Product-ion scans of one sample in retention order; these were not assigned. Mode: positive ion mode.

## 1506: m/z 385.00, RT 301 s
strong (>30%): 385.000

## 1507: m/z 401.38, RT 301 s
strong (>30%): 401.380
weak (<5%): 383.330

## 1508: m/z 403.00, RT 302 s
strong (>30%): 403.000
weak (<5%): 385.000

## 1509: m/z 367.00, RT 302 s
strong (>30%): 367.000

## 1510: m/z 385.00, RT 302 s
strong (>30%): 385.000

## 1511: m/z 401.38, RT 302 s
strong (>30%): 401.380
weak (<5%): 383.330

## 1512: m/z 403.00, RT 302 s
strong (>30%): 403.000
weak (<5%): 385.000

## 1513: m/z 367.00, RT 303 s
strong (>30%): 367.000

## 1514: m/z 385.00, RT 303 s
strong (>30%): 385.000

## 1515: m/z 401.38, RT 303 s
strong (>30%): 401.380
weak (<5%): 383.330

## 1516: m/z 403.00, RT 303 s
strong (>30%): 403.000
weak (<5%): 385.000

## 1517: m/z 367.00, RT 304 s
strong (>30%): 367.000

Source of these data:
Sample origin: Mus musculus
Instrument: Thermo TSQ Quantiva
This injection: material: Liver; method: C4 analysis, targeted LC-MS; treatment: choline-deficient high-fat diet (CDAHFD) for 8 weeks; genotype: liver-specific TCF7L2 DNA-binding domain deletion (Hep-TCF7L2 delta DBD)
Project: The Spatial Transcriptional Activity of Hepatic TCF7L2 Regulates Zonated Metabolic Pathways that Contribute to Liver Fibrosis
